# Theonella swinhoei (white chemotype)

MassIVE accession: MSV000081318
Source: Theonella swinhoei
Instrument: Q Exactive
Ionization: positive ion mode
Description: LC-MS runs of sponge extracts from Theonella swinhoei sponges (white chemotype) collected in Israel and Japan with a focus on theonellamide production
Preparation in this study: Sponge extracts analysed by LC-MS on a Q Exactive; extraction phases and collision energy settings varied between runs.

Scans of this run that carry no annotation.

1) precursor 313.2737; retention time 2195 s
55.0551 [113] / 57.0344 [321] / 57.0707 [999] / 67.0550 [174] / 69.0707 [320] / 71.0863 [843] / 81.0706 [342] / 83.0862 [325] / 85.1018 [518] / 89.0602 [115] / 91.0547 [80] / 95.0861 [457] / 97.1017 [180] / 103.0759 [60] / 105.0337 [43] / 109.1015 [264] / 111.1170 [58] / 123.1170 [74] / 137.1324 [48] / 225.0423 [78] / 257.2467 [54] / 313.2742 [153]

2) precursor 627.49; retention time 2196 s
133.0860 [45] / 227.2005 [142] / 282.2790 [42] / 283.2629 [999] / 284.2662 [233] / 299.0616 [42]

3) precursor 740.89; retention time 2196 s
157.1225 [144] / 175.1331 [358] / 233.1746 [158] / 283.2631 [988] / 284.2668 [155] / 299.0617 [150] / 309.2787 [999] / 310.2822 [241]

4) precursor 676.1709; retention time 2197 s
157.1225 [59] / 175.1331 [133] / 233.1747 [60] / 239.2370 [256] / 257.2476 [73] / 267.1230 [89] / 285.0090 [40] / 299.0619 [235] / 300.0624 [71] / 301.0597 [41] / 313.2737 [999] / 323.1855 [79] / 415.1745 [41] / 429.2335 [80] / 430.2368 [113] / 431.2349 [51] / 483.1876 [46] / 660.5773 [67]

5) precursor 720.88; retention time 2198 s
149.0240 [48] / 157.1223 [403] / 159.1378 [123] / 175.1329 [999] / 176.1367 [42] / 233.1743 [358] / 251.1856 [62] / 285.0100 [68] / 291.2156 [50] / 299.0616 [488] / 300.0614 [140] / 307.2626 [57] / 309.2786 [183] / 355.0702 [123] / 484.4736 [214] / 520.4211 [66] / 528.4995 [55] / 621.4160 [58] / 660.5774 [134] / 704.6046 [495]

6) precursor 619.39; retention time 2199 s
133.0861 [60] / 134.0728 [51] / 135.0806 [139] / 175.1330 [74] / 211.1120 [42] / 239.1066 [999] / 240.1100 [178] / 281.1530 [123] / 295.1692 [166] / 296.1750 [68] / 299.0621 [99]

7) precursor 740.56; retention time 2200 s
157.1225 [134] / 175.1332 [342] / 233.1749 [117] / 283.2632 [502] / 284.2665 [76] / 299.0613 [129] / 309.2787 [999] / 310.2823 [226]

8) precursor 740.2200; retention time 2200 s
157.1225 [112] / 175.1332 [254] / 233.1749 [114] / 283.2631 [562] / 284.2665 [72] / 299.0618 [127] / 309.2787 [999] / 310.2824 [200] / 355.0699 [41]

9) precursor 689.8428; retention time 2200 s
149.0236 [637] / 157.1225 [468] / 159.1378 [94] / 167.0337 [91] / 169.0261 [115] / 175.1330 [999] / 176.1363 [86] / 177.1122 [101] / 233.1749 [385] / 241.0208 [89] / 281.0500 [92] / 283.0295 [69] / 285.0092 [273] / 286.0099 [69] / 299.0619 [945] / 300.0620 [308] / 301.0594 [164] / 307.2637 [214] / 313.2739 [150] / 355.0692 [235] / 356.0707 [84] / 357.0659 [99]

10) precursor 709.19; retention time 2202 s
157.1225 [417] / 159.1380 [78] / 175.1330 [999] / 176.1364 [92] / 227.2009 [111] / 233.1746 [456] / 281.0510 [85] / 283.2621 [335] / 285.0090 [200] / 299.0616 [705] / 300.0620 [184] / 301.0588 [129] / 307.2622 [166] / 353.2119 [134] / 354.2084 [95] / 355.0697 [111] / 381.1108 [87] / 399.3617 [104] / 427.3044 [171] / 428.3883 [123] / 445.3155 [167] / 592.4371 [126]

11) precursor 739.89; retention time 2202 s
157.1224 [98] / 175.1331 [205] / 233.1744 [85] / 283.2630 [432] / 299.0618 [128] / 309.2786 [999] / 310.2822 [180] / 355.0704 [48]

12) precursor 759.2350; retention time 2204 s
157.1224 [204] / 175.1330 [594] / 227.2005 [290] / 233.1747 [307] / 283.2630 [999] / 284.2662 [223] / 285.0087 [72] / 291.2167 [67] / 299.0616 [357] / 300.0630 [86] / 307.2626 [74] / 313.2741 [93] / 328.1806 [69] / 355.0695 [98] / 363.1755 [82] / 364.1752 [74] / 447.2918 [70] / 505.3340 [71] / 563.3765 [88] / 621.4180 [103] / 679.4603 [78] / 737.5023 [87]

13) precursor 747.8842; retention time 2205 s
157.1224 [440] / 159.1386 [127] / 169.0260 [338] / 175.1330 [999] / 176.1365 [102] / 177.1119 [59] / 213.0525 [101] / 233.1749 [498] / 234.1778 [66] / 257.0782 [59] / 267.1221 [66] / 285.0093 [60] / 291.2161 [87] / 299.0613 [226] / 300.0633 [60] / 309.2278 [64] / 321.1323 [119] / 339.1436 [72] / 355.0695 [82] / 367.2705 [59] / 377.1950 [83] / 395.2061 [73]

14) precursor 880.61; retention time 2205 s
185.1899 [263] / 187.0364 [269] / 213.0526 [627] / 227.2010 [76] / 229.2159 [268] / 231.0627 [235] / 257.0785 [505] / 275.0884 [304] / 281.0509 [67] / 285.0092 [80] / 299.0619 [999] / 300.0621 [105] / 301.0596 [207] / 301.1034 [97] / 307.2626 [186] / 355.0704 [190] / 361.3224 [66] / 371.2203 [107] / 390.9660 [79] / 415.2455 [234] / 599.4489 [303] / 600.4520 [74]

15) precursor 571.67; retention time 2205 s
125.0001 [504] / 133.0861 [536] / 151.0156 [219] / 157.1225 [440] / 159.1380 [95] / 169.0262 [414] / 175.1330 [999] / 176.1366 [103] / 177.1124 [178] / 179.0636 [110] / 213.0523 [122] / 227.2006 [539] / 228.2038 [114] / 233.1748 [398] / 255.2316 [107] / 256.2635 [96] / 257.0782 [94] / 275.0893 [111] / 299.0618 [328] / 362.1396 [106] / 505.3349 [94] / 563.3772 [96]

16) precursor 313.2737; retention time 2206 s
55.0551 [88] / 57.0343 [314] / 57.0707 [999] / 58.0741 [53] / 67.0550 [152] / 69.0706 [237] / 71.0863 [811] / 81.0705 [329] / 83.0862 [305] / 85.1018 [551] / 86.1048 [47] / 89.0604 [106] / 91.0547 [70] / 95.0861 [441] / 97.1017 [188] / 103.0757 [77] / 109.1016 [219] / 123.1168 [105] / 313.2733 [129]

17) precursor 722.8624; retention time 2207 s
157.1225 [199] / 175.1331 [406] / 233.1748 [123] / 285.0099 [57] / 299.0620 [237] / 300.0626 [69] / 301.0587 [54] / 309.2786 [999] / 310.2817 [204] / 484.4718 [135] / 492.3882 [63] / 704.6026 [219] / 705.6088 [81]

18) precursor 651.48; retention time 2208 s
175.1330 [44] / 283.2629 [499] / 309.2786 [999] / 310.2820 [178]

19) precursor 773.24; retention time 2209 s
175.1330 [999] / 176.1366 [100] / 177.1124 [81] / 227.2006 [189] / 233.1748 [497] / 283.2630 [635] / 284.2662 [130] / 285.0095 [173] / 291.2164 [94] / 299.0616 [475] / 300.0626 [148] / 301.0601 [98] / 307.2630 [160] / 309.2271 [75] / 313.2729 [92] / 355.0700 [219] / 356.0705 [68] / 359.0282 [69] / 363.1738 [86] / 621.4149 [70] / 679.4597 [84] / 737.5035 [77]

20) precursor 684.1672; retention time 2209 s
157.1223 [290] / 175.1332 [493] / 177.1121 [104] / 225.0425 [78] / 227.2006 [233] / 233.1750 [177] / 239.0949 [80] / 255.2315 [110] / 283.2626 [884] / 284.2664 [151] / 285.0087 [289] / 299.0614 [623] / 300.0613 [201] / 301.0591 [98] / 307.2629 [139] / 313.2744 [131] / 353.2659 [999] / 354.2688 [273] / 355.0700 [260] / 359.0288 [279] / 373.2526 [75] / 403.2805 [112]

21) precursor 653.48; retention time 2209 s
227.2002 [76] / 283.2629 [999] / 284.2663 [211] / 299.0615 [76] / 309.2786 [919] / 310.2818 [232] / 525.1796 [83] / 581.2425 [170] / 582.2468 [50]

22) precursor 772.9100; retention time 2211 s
175.1331 [999] / 176.1366 [102] / 227.2004 [186] / 233.1747 [513] / 234.1783 [66] / 251.1851 [71] / 283.2630 [552] / 284.2662 [137] / 285.0090 [150] / 291.2169 [122] / 299.0616 [402] / 300.0631 [85] / 301.0603 [68] / 307.2631 [130] / 313.2729 [64] / 355.0697 [200] / 356.0721 [69] / 363.1725 [78] / 367.2686 [82] / 447.2926 [63] / 505.3339 [64] / 737.4980 [66]

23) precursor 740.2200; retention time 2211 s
157.1225 [81] / 175.1330 [205] / 233.1743 [88] / 283.2627 [56] / 299.0612 [81] / 309.2786 [999] / 310.2820 [235]

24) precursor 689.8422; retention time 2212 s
149.0234 [898] / 150.0268 [94] / 157.1224 [414] / 159.1375 [97] / 167.0339 [117] / 169.0258 [110] / 175.1330 [999] / 176.1362 [99] / 177.1122 [109] / 227.2010 [84] / 233.1746 [403] / 281.0509 [86] / 285.0092 [332] / 286.0103 [92] / 299.0616 [970] / 300.0621 [300] / 301.0593 [186] / 307.2630 [228] / 313.2731 [133] / 355.0694 [273] / 356.0706 [111] / 359.0284 [83]

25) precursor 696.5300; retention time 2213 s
175.1330 [46] / 283.2630 [621] / 284.2661 [90] / 299.0616 [76] / 309.2786 [999] / 310.2819 [229]

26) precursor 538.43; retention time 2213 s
125.0001 [125] / 133.0861 [168] / 151.0155 [73] / 169.0260 [113] / 177.1123 [48] / 199.1692 [43] / 213.0522 [50] / 227.2006 [160] / 256.2633 [384] / 257.0781 [42] / 257.2665 [92] / 283.2628 [999] / 284.2663 [201] / 299.0617 [59]

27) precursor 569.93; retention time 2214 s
118.0949 [120] / 133.0860 [269] / 157.1223 [391] / 159.1381 [42] / 173.1174 [41] / 175.1330 [999] / 176.1361 [102] / 227.2006 [625] / 228.2039 [112] / 233.1745 [395] / 256.2631 [110] / 283.2625 [118] / 291.2153 [50] / 299.0613 [151] / 300.0602 [43] / 340.3206 [96] / 356.1789 [153] / 563.3746 [48]

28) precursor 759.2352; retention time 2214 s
157.1223 [394] / 175.1329 [999] / 176.1360 [90] / 227.2004 [366] / 233.1745 [436] / 283.2626 [304] / 285.0086 [94] / 291.2155 [102] / 299.0610 [350] / 313.2732 [91] / 355.0694 [109] / 363.1742 [89] / 364.1749 [84] / 399.3631 [175] / 428.3889 [274] / 429.3914 [85] / 447.2938 [105] / 505.3355 [135] / 563.3741 [83] / 621.4189 [99] / 679.4583 [110] / 737.5038 [104]

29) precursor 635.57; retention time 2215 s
133.0861 [87] / 157.1224 [51] / 175.1330 [132] / 233.1744 [60] / 239.1066 [192] / 285.0089 [41] / 295.1691 [43] / 299.0615 [141] / 300.0617 [42] / 304.2611 [219] / 305.2643 [50] / 309.2786 [999] / 310.2820 [250] / 337.0235 [107] / 353.2657 [183] / 354.3043 [77] / 393.0859 [120] / 469.1171 [77] / 502.4254 [340] / 503.4286 [146] / 525.1803 [288] / 581.2432 [258]

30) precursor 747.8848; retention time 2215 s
157.1225 [400] / 159.1381 [105] / 169.0260 [204] / 173.1173 [68] / 175.1330 [999] / 176.1363 [112] / 177.1122 [80] / 187.0364 [57] / 213.0519 [60] / 229.2159 [60] / 233.1747 [446] / 234.1775 [87] / 251.1852 [57] / 285.0104 [52] / 291.2164 [85] / 299.0618 [234] / 300.0621 [64] / 307.2628 [52] / 309.2278 [54] / 321.1338 [47] / 327.1923 [61] / 355.0699 [77]

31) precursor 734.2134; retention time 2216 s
157.1224 [198] / 159.1379 [41] / 175.1329 [494] / 176.1363 [44] / 177.1123 [42] / 233.1746 [244] / 285.0086 [101] / 291.2153 [49] / 299.0614 [357] / 300.0621 [93] / 301.0591 [69] / 307.2623 [64] / 309.2265 [44] / 355.0694 [114] / 403.2815 [88] / 447.2925 [49] / 455.3993 [999] / 563.3771 [52] / 679.4573 [58]

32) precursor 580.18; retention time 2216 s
133.0861 [41] / 171.1380 [249] / 175.1331 [49] / 199.1692 [294] / 200.1725 [42] / 283.2628 [999]

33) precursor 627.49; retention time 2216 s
227.2005 [120] / 282.2792 [49] / 283.2629 [999] / 284.2662 [224]

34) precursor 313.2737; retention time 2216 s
55.0552 [128] / 57.0344 [261] / 57.0708 [999] / 67.0550 [160] / 69.0707 [437] / 71.0863 [853] / 81.0705 [301] / 83.0862 [462] / 85.1018 [455] / 89.0605 [57] / 91.0549 [98] / 95.0861 [514] / 97.1017 [466] / 105.0338 [65] / 109.1016 [254] / 111.1174 [126] / 121.1013 [71] / 123.1170 [169] / 313.2737 [155]

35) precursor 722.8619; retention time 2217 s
157.1226 [92] / 175.1329 [228] / 233.1745 [89] / 285.0099 [61] / 299.0616 [221] / 300.0615 [64] / 309.2787 [999] / 310.2819 [217] / 355.0687 [78] / 484.4726 [92] / 704.6023 [172] / 705.6053 [96]

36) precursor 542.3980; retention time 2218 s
151.0154 [63] / 157.1226 [128] / 169.0258 [95] / 175.1329 [395] / 176.1364 [44] / 177.1123 [53] / 199.1691 [76] / 227.2005 [999] / 228.2038 [228] / 233.1746 [141] / 256.2629 [41] / 283.2625 [177] / 284.2661 [219] / 285.2695 [216] / 299.0619 [126] / 300.0615 [63] / 352.1938 [77]

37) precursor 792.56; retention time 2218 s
169.0261 [999] / 175.1329 [460] / 177.1124 [385] / 187.0365 [298] / 213.0524 [354] / 227.2002 [145] / 229.2162 [248] / 231.0627 [231] / 233.1748 [183] / 257.0785 [254] / 285.0091 [408] / 286.0093 [150] / 299.0617 [982] / 300.0620 [323] / 301.0599 [166] / 301.1034 [138] / 307.2630 [287] / 327.1924 [242] / 355.0695 [430] / 356.0707 [168] / 363.9405 [357] / 790.5369 [372]

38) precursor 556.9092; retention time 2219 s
157.1226 [380] / 169.0262 [81] / 175.1331 [999] / 223.0633 [235] / 224.0644 [188] / 225.0423 [155] / 227.1996 [63] / 233.1741 [388] / 264.0638 [64] / 285.0101 [321] / 286.0092 [246] / 287.0067 [190] / 291.2157 [77] / 299.0618 [418] / 300.0616 [246] / 301.0600 [277] / 304.2605 [86] / 352.1934 [70] / 355.0700 [405] / 356.0699 [632] / 357.0681 [373] / 358.0685 [97]

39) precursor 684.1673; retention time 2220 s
157.1223 [156] / 175.1330 [243] / 227.2006 [144] / 233.1745 [97] / 255.2317 [56] / 283.2629 [999] / 284.2663 [208] / 285.0092 [153] / 299.0616 [349] / 300.0619 [113] / 301.0591 [64] / 307.2624 [81] / 313.2744 [48] / 353.2659 [274] / 354.2659 [77] / 355.0697 [140] / 356.0695 [53] / 359.0284 [184] / 360.0271 [50] / 399.3617 [63] / 403.2809 [53] / 428.3899 [73]

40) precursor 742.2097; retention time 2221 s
157.1223 [84] / 175.1329 [220] / 233.1745 [69] / 299.0616 [78] / 309.2786 [999] / 310.2819 [304] / 311.2857 [42]

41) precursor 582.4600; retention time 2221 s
171.1379 [53] / 175.1330 [57] / 199.1694 [69] / 227.2005 [110] / 283.2629 [999] / 284.2663 [215]

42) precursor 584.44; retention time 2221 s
175.1329 [48] / 227.2005 [177] / 256.2633 [83] / 283.2629 [999] / 284.2663 [248] / 304.2608 [228]

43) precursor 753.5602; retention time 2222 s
157.1224 [321] / 159.1381 [92] / 175.1330 [999] / 176.1366 [114] / 233.1746 [546] / 234.1781 [74] / 283.2625 [130] / 285.0088 [104] / 291.2161 [110] / 299.0614 [317] / 300.0623 [82] / 309.2265 [83] / 309.2788 [260] / 355.0694 [106] / 367.1119 [74] / 445.3148 [157] / 447.2923 [86] / 505.3345 [74] / 563.3806 [82] / 621.4146 [111] / 679.4600 [100] / 737.4990 [121]

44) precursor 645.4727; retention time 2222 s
147.1018 [73] / 149.0234 [331] / 157.1226 [298] / 159.1376 [79] / 169.0266 [135] / 175.1331 [722] / 177.1125 [106] / 227.2004 [108] / 233.1749 [244] / 282.2789 [125] / 283.0298 [45] / 285.0098 [246] / 299.0616 [999] / 300.0616 [264] / 301.0591 [154] / 307.2633 [194] / 313.2732 [192] / 355.0695 [221] / 356.0702 [82] / 362.1393 [78] / 364.2821 [70] / 428.3874 [79]

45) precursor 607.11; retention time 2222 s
133.0861 [42] / 283.2630 [442] / 309.2786 [999] / 310.2820 [161]

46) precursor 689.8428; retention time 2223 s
149.0234 [999] / 150.0266 [79] / 157.1222 [394] / 159.1383 [103] / 167.0341 [154] / 169.0262 [100] / 175.1329 [929] / 176.1367 [82] / 177.1126 [105] / 227.1997 [83] / 233.1744 [430] / 285.0089 [306] / 291.2153 [105] / 299.0614 [853] / 300.0617 [248] / 301.0602 [173] / 307.2628 [189] / 313.2736 [88] / 355.0698 [303] / 356.0698 [101] / 399.3615 [74] / 428.3883 [128]

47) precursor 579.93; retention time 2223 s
133.0860 [56] / 157.1224 [69] / 171.1379 [110] / 175.1330 [182] / 199.1693 [135] / 227.2005 [59] / 233.1748 [69] / 282.2791 [46] / 283.2628 [999]

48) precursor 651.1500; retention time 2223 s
283.2629 [999] / 299.0620 [41] / 309.2786 [956] / 310.2820 [147]

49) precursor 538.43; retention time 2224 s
133.0861 [46] / 184.0733 [45] / 227.2005 [104] / 256.2634 [304] / 257.2666 [60] / 283.2629 [999] / 284.2663 [211]

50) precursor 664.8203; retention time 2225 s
157.1225 [253] / 175.1331 [384] / 184.0735 [76] / 227.1998 [149] / 233.1739 [133] / 283.2628 [547] / 285.0090 [262] / 299.0615 [768] / 300.0622 [199] / 301.0596 [141] / 307.2623 [157] / 309.2784 [107] / 313.2734 [74] / 323.0873 [97] / 352.1914 [129] / 354.2089 [999] / 355.0699 [244] / 355.2117 [239] / 359.0287 [285] / 401.2881 [189] / 592.4391 [632] / 593.4404 [243]

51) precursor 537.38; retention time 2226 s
133.0860 [49] / 184.0735 [51] / 256.2633 [279] / 257.2667 [56] / 283.2629 [999] / 284.2662 [156] / 299.0614 [49]

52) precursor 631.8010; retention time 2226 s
133.0860 [442] / 135.1170 [111] / 149.0234 [349] / 157.1224 [303] / 175.1330 [640] / 177.1127 [112] / 227.2005 [378] / 228.2037 [184] / 233.1745 [300] / 247.2425 [141] / 265.2527 [115] / 282.2788 [358] / 285.0086 [288] / 299.0616 [999] / 300.0625 [257] / 301.0600 [155] / 304.2607 [718] / 307.2629 [169] / 313.2733 [139] / 353.2657 [623] / 355.0691 [312] / 616.5515 [109]

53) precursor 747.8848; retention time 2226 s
157.1224 [389] / 159.1381 [108] / 169.0258 [127] / 173.1175 [65] / 175.1329 [999] / 176.1362 [114] / 177.1122 [80] / 187.0364 [51] / 227.1998 [53] / 229.2164 [48] / 233.1748 [466] / 251.1853 [52] / 285.0095 [94] / 291.2159 [90] / 299.0615 [267] / 300.0633 [69] / 301.0597 [57] / 307.2638 [69] / 309.2274 [66] / 355.0688 [124] / 367.2677 [63] / 745.5046 [90]

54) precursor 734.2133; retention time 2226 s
157.1223 [230] / 159.1380 [61] / 175.1330 [559] / 176.1365 [52] / 177.1125 [54] / 233.1746 [284] / 234.1780 [44] / 285.0091 [183] / 291.2167 [59] / 299.0615 [578] / 300.0620 [153] / 301.0595 [89] / 307.2635 [108] / 309.2266 [56] / 355.0696 [198] / 356.0697 [74] / 359.0275 [54] / 367.2683 [45] / 447.2933 [45] / 455.3995 [999] / 621.4197 [56] / 679.4625 [57]

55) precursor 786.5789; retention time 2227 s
171.1380 [459] / 172.1416 [80] / 175.1330 [319] / 199.1694 [999] / 200.1727 [209] / 227.2006 [659] / 228.2040 [138] / 233.1747 [151] / 285.0092 [87] / 299.0616 [250] / 300.0619 [72] / 301.0599 [41] / 307.2634 [58] / 309.2787 [256] / 310.2820 [87] / 355.0699 [111] / 356.0713 [43] / 455.3989 [76]

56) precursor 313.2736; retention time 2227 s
55.0552 [117] / 57.0344 [285] / 57.0708 [999] / 58.0741 [41] / 67.0551 [179] / 69.0706 [338] / 71.0863 [898] / 81.0706 [410] / 83.0862 [403] / 85.1018 [580] / 89.0603 [92] / 91.0547 [141] / 95.0862 [529] / 97.1018 [249] / 103.0757 [70] / 109.1015 [278] / 111.1171 [109] / 123.1169 [180] / 313.2736 [172]

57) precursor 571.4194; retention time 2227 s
159.1381 [45] / 169.0256 [75] / 175.1330 [999] / 176.1362 [67] / 227.2004 [316] / 233.1749 [346] / 256.2657 [41] / 275.0884 [56] / 291.2152 [55] / 299.0611 [162] / 309.2274 [55] / 355.0690 [54] / 569.3969 [116]

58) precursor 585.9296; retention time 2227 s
175.1330 [637] / 176.1371 [80] / 227.2006 [907] / 228.2038 [190] / 233.1746 [306] / 256.2634 [851] / 257.2661 [170] / 282.2788 [88] / 283.2633 [395] / 284.2661 [486] / 285.2711 [142] / 291.2162 [46] / 299.0610 [185] / 300.0609 [78] / 304.0971 [47] / 304.2608 [999] / 305.2651 [212] / 307.2626 [45] / 311.2933 [77] / 313.2729 [92] / 362.1382 [40] / 563.3802 [44]

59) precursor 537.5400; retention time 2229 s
184.0735 [66] / 256.2633 [365] / 257.2668 [76] / 283.2629 [999] / 284.2662 [169] / 299.0616 [57]

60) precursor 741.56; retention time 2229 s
175.1329 [101] / 299.0610 [52] / 309.2786 [999] / 310.2820 [269]

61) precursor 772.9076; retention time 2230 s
169.0261 [137] / 175.1329 [999] / 176.1360 [109] / 231.1589 [66] / 233.1747 [490] / 251.1852 [71] / 283.2630 [522] / 284.2665 [116] / 285.0097 [116] / 291.2162 [116] / 299.0612 [239] / 307.2618 [72] / 309.2271 [44] / 311.2934 [41] / 313.2722 [190] / 355.0689 [115] / 367.2689 [78] / 447.2922 [104] / 505.3344 [93] / 563.3732 [88] / 621.4163 [93] / 679.4582 [106]

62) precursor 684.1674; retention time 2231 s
157.1224 [215] / 175.1331 [326] / 181.0265 [68] / 227.2004 [210] / 233.1747 [118] / 255.2321 [90] / 283.2629 [999] / 284.2663 [196] / 285.0089 [224] / 299.0617 [455] / 300.0619 [127] / 301.0598 [80] / 307.2644 [85] / 313.1193 [77] / 313.2718 [104] / 353.2662 [936] / 354.2680 [260] / 355.0703 [196] / 359.0276 [211] / 369.1827 [123] / 399.3631 [93] / 428.3883 [123]

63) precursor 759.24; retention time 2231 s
157.1224 [456] / 159.1378 [104] / 175.1331 [900] / 227.2004 [610] / 233.1746 [376] / 283.2628 [476] / 284.2664 [144] / 285.0090 [242] / 299.0615 [555] / 300.0620 [149] / 307.1096 [200] / 307.2625 [147] / 313.2730 [143] / 355.0702 [233] / 363.1730 [340] / 381.3506 [287] / 382.3546 [124] / 399.3621 [617] / 400.3654 [211] / 427.3024 [155] / 428.3886 [999] / 429.3918 [443]
